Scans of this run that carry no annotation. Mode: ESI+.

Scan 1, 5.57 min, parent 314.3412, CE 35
286.344	54
296.346	100

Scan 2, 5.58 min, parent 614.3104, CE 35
193.040	6
252.786	6
256.294	16
295.071	17
315.390	13
327.252	16
332.051	9
359.184	17
371.088	4
394.834	5
397.057	11
415.126	6
453.858	10
463.103	6
481.453	51
487.437	20
508.260	8
517.592	19
525.393	12
551.706	17
555.060	26
563.703	4
568.259	16
568.892	26
569.735	18
572.437	39
573.058	18
578.653	19
591.917	30
595.995	100
597.145	83
599.933	43
602.680	14
604.729	20
605.819	67
611.753	19

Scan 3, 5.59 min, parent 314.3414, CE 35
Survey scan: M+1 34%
94.125	5
124.050	10
126.088	5
145.139	3
154.062	15
156.979	4
160.980	5
170.006	6
171.979	5
174.155	4
186.086	5
189.146	7
190.177	11
202.022	10
208.231	10
215.067	12
254.271	38
255.104	18
268.098	65
269.155	19
271.110	8
272.837	100
273.919	26
280.340	12
283.187	23
291.724	3
293.806	13
297.791	30
299.093	23

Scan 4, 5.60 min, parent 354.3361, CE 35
267.126	3
326.386	100
336.236	4

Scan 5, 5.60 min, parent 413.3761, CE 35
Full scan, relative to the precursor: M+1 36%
159.042	3
187.098	3
255.240	5
269.231	4
273.335	4
371.980	4
377.453	3
385.288	6
395.446	100

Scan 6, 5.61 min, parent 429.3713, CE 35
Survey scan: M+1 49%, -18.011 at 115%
161.108	4
165.039	4
189.116	4
199.249	7
203.101	5
204.923	5
221.201	6
235.100	8
243.238	3
247.150	6
253.076	4
261.172	7
271.243	5
285.297	7
289.200	10
315.317	6
317.250	5
327.189	5
331.210	4
337.201	4
341.159	22
341.963	4
345.661	4
371.213	3
383.447	6
385.273	4
387.694	8
388.975	3
393.323	29
401.368	5
411.429	100
414.162	8

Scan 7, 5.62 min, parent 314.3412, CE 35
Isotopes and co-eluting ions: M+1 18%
273.046	6
286.354	65
296.355	100

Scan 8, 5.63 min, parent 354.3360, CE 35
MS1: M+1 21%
102.096	6
137.158	4
140.901	5
157.199	7
170.995	6
174.132	4
211.075	13
228.147	8
243.063	4
262.046	7
267.062	60
270.131	5
275.342	7
277.019	4
285.025	24
290.140	8
295.279	15
308.012	46
308.693	13
309.881	36
311.365	15
313.106	94
316.079	4
316.947	5
323.005	14
324.127	8
327.201	46
328.847	4
330.885	18
331.866	4
334.279	5
335.975	100
336.833	70
338.200	6
339.215	9
339.994	5

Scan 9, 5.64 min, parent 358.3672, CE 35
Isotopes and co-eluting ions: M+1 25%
102.081	24
103.023	5
106.130	100
156.958	7
173.184	12
177.175	8
191.171	7
201.255	3
208.085	5
209.055	8
229.112	8
234.061	6
235.104	10
239.048	4
247.122	11
251.311	4
254.073	5
254.930	6
286.330	41
287.262	4
289.144	16
294.779	7
297.230	22
300.901	4
301.720	6
312.383	44
313.306	26
318.029	34
318.944	18
321.704	6
323.670	5
328.958	8
330.929	29
332.127	4
342.311	80
344.182	12

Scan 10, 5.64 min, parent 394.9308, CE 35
117.110	7
145.112	26
157.203	7
158.133	7
159.207	34
185.226	18
187.052	16
195.084	7
201.071	23
227.205	12
232.118	9
241.287	33
247.142	10
266.209	7
269.321	22
278.045	22
282.802	12
285.185	9
287.289	8
293.241	15
311.301	21
315.161	7
334.293	23
339.292	29
347.363	7
348.301	10
349.347	10
350.109	18
351.342	18
359.200	9
366.364	13
371.658	11
376.374	100
377.333	96
378.023	8
378.944	8

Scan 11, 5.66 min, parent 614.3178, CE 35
175.191	22
227.154	16
299.345	34
341.889	8
353.021	7
376.298	96
402.483	21
404.925	51
409.458	13
416.875	51
439.424	16
440.264	21
464.467	28
487.750	44
507.380	32
525.242	68
532.344	12
543.771	39
552.595	24
556.135	84
557.576	30
559.944	43
568.854	17
570.093	93
572.904	41
578.054	44
585.693	14
595.493	100
596.218	61
596.823	87

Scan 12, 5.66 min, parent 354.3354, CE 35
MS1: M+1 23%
312.963	4
326.385	100

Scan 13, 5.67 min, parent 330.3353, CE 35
102.034	5
105.956	4
270.200	3
286.313	3
288.919	3
312.383	100
313.217	3

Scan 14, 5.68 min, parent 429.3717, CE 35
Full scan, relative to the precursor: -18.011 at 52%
149.138	9
162.959	12
173.128	10
175.027	17
177.148	23
199.101	12
203.051	22
215.252	12
217.185	15
219.063	10
229.136	22
247.279	37
253.270	17
255.224	10
257.276	16
271.340	14
273.280	21
275.160	31
285.332	19
287.226	12
289.321	45
309.342	14
315.177	16
323.688	17
327.154	13
341.113	88
359.136	14
359.779	15
371.135	11
383.315	30
384.043	13
387.832	25
392.743	13
410.903	100
413.955	10
414.894	13

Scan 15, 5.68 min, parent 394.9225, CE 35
131.135	12
141.080	8
149.141	12
157.972	6
171.090	8
173.171	14
190.074	7
195.152	14
199.163	30
201.044	25
209.232	8
239.075	6
252.295	7
255.249	34
267.331	8
269.219	26
281.318	7
282.337	10
283.219	12
295.278	8
311.325	24
320.316	6
321.117	7
325.289	13
331.256	8
338.730	17
339.350	44
349.054	24
350.842	14
353.085	20
353.942	96
367.455	12
371.706	14
376.329	51
377.313	100
386.422	9

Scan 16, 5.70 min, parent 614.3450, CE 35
227.068	8
228.268	24
228.926	3
267.302	26
282.216	10
287.073	8
288.085	16
298.112	31
309.383	10
313.933	35
336.147	41
373.346	25
411.437	15
459.515	8
469.368	10
488.166	34
498.579	19
508.242	26
521.713	6
537.367	15
550.126	52
555.277	17
567.935	22
571.648	59
572.659	39
575.902	32
577.334	31
578.001	35
589.481	26
591.374	76
594.050	36
595.250	36
596.197	100
597.526	58
598.714	37

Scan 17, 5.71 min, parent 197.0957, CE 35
105.008	100
118.977	36
178.976	5

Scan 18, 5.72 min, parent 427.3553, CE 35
132.971	3
137.058	4
157.115	4
159.025	5
161.032	3
171.162	3
173.157	8
174.949	4
189.231	4
213.231	5
233.027	6
237.039	3
255.087	10
268.259	4
269.234	9
279.310	3
283.186	4
287.247	19
289.089	3
293.319	6
297.253	8
301.312	5
325.080	11
335.212	3
353.352	4
367.353	4
371.090	6
381.314	8
385.388	5
386.008	7
389.287	3
391.381	12
397.176	6
407.876	9
409.312	100
412.998	12

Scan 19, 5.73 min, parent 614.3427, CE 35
198.803	8
226.230	9
247.953	16
251.978	11
271.022	33
287.269	71
314.908	12
316.048	7
358.154	28
445.288	14
457.774	53
463.425	42
464.398	31
479.765	48
481.329	9
486.240	9
499.989	19
509.275	27
518.521	24
527.698	10
543.485	11
544.627	17
551.707	8
567.790	59
569.725	22
573.111	47
573.716	20
576.978	28
578.257	100
580.720	11
583.583	12
591.213	10
595.503	72
596.384	63
597.502	92
600.787	39

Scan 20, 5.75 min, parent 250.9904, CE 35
107.017	4
116.956	4
135.969	8
175.103	13
180.113	5
181.062	5
195.175	5
207.066	7
209.019	33
210.028	21
222.839	10
226.964	8
227.964	7
232.963	100
234.067	5
235.013	8
236.227	6

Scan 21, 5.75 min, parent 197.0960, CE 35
104.941	100
118.981	34
179.099	6

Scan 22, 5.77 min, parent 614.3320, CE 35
228.812	35
267.974	9
270.142	29
283.239	9
336.255	8
342.264	11
367.107	10
373.135	41
407.393	42
413.300	21
427.464	100
434.058	18
463.414	17
508.575	32
509.178	11
512.463	19
521.403	50
525.542	23
542.823	61
550.138	15
552.342	29
568.655	26
569.917	29
570.750	36
572.727	72
573.970	9
578.867	7
583.466	20
594.660	15
596.238	49
597.211	38
598.616	48

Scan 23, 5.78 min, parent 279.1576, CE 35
149.004	30
166.944	5
204.917	100
234.839	4
237.264	7
237.945	16
251.049	4
261.192	30

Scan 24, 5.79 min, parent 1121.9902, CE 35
554.180	5
667.088	4
765.972	10
778.170	18
779.042	8
858.257	5
876.188	4
878.226	33
879.052	6
890.181	45
970.266	11
990.208	100
991.152	8
1115.049	4

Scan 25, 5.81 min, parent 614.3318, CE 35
217.278	27
227.232	20
253.295	23
287.198	12
309.362	8
317.149	7
345.272	35
356.196	6
365.365	10
407.011	4
417.405	5
441.425	11
496.954	6
510.676	10
519.771	13
521.188	15
543.677	8
548.717	10
550.045	7
551.883	61
555.191	31
557.646	28
568.909	22
569.983	7
572.453	47
578.033	20
589.636	4
594.341	22
596.056	100
596.962	68
599.856	15

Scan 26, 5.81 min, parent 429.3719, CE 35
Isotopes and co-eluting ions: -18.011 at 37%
135.167	23
151.002	8
173.143	13
175.222	10
177.199	15
187.211	11
189.238	8
215.194	18
217.217	24
221.169	14
235.105	26
247.185	15
257.206	17
271.338	15
275.129	23
285.253	12
289.356	18
299.350	13
301.309	14
303.155	12
315.370	11
317.090	17
331.408	11
339.240	9
341.194	100
357.786	11
358.979	11
369.682	12
371.403	10
383.016	11
387.813	27
393.462	85
401.017	12
401.665	9
402.951	8
410.975	86

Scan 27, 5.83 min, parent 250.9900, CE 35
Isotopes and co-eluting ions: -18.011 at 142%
98.935	3
136.090	5
174.908	9
180.166	4
205.095	7
208.925	22
210.015	30
223.024	3
226.935	5
227.858	6
232.954	100
234.003	3
235.210	9
236.086	3

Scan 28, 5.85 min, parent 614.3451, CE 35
242.970	9
267.003	29
308.286	8
313.129	18
318.089	16
464.264	11
488.909	4
509.109	17
554.759	8
567.921	70
568.998	8
569.804	10
572.280	13
573.352	32
575.779	10
577.384	10
585.632	8
590.623	11
593.644	100
595.242	8
596.219	99
597.342	39
598.758	49

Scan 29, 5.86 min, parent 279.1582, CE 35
149.062	30
167.044	9
201.247	6
204.050	7
204.959	100
233.102	5
237.253	11
237.975	21
243.079	3
251.293	6
260.975	27

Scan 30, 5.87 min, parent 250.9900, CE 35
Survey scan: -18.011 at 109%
117.033	4
136.068	8
137.067	5
174.987	14
180.172	7
181.027	4
205.136	5
207.100	4
209.002	27
209.969	35
215.172	4
222.159	5
223.094	11
226.759	3
227.904	3
233.072	100
234.117	4
235.045	15
236.152	3

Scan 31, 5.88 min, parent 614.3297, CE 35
177.109	6
221.058	17
236.109	13
244.180	8
257.287	4
262.312	24
308.719	6
340.410	14
367.038	15
384.340	15
404.396	17
421.242	5
427.662	8
438.463	13
443.444	21
445.370	6
463.038	6
491.550	9
508.987	6
530.669	10
549.981	4
554.765	22
566.287	54
570.646	9
572.801	34
574.226	8
583.652	23
586.054	6
590.747	17
594.973	7
595.696	57
596.803	100
598.384	4
601.230	4
603.691	3
614.337	15

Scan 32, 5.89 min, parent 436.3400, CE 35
149.068	6
390.134	9
391.171	100
395.217	7
400.058	4
417.682	13
418.948	10
428.737	3

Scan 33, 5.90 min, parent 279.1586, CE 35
148.942	30
167.025	9
204.933	100
233.122	4
235.010	5
237.164	3
237.941	15
251.236	6
256.016	3
261.170	24

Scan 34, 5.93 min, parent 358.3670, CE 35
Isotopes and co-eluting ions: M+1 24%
102.026	15
106.097	34
163.176	3
255.293	4
283.001	5
315.267	11
316.747	13
317.662	11
320.963	3
322.319	7
341.424	100

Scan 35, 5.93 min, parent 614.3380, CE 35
201.122	26
229.076	21
257.001	26
394.271	6
425.456	12
437.431	22
449.673	11
482.437	5
507.019	8
521.514	22
536.911	4
548.079	9
554.877	17
556.288	9
556.945	7
568.477	5
570.831	13
571.519	4
577.693	18
578.675	15
588.434	12
595.519	8
596.671	100
597.456	29
604.917	24
605.726	97

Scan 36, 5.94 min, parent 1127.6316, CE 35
1019.122	29
1081.585	100

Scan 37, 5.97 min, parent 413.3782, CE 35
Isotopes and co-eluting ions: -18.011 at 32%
133.127	4
161.119	4
173.023	5
213.088	3
269.280	3
287.231	3
301.137	8
371.876	4
395.412	100
398.376	3

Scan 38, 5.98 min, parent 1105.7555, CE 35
981.059	87
1088.278	100
1089.175	11

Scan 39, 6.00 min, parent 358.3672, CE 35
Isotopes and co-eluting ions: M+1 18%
106.025	3
340.412	100

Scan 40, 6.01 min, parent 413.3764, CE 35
147.009	3
159.091	4
190.891	4
201.234	3
231.213	3
259.183	5
269.220	4
287.239	4
301.179	5
311.341	4
315.315	4
367.921	5
371.415	4
385.207	4
394.829	7
395.429	100

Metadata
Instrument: LTQ-FT (Thermo Fisher Scientific)
Sample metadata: blank or medium control
Title: LC-MS analysis of parsley
Repository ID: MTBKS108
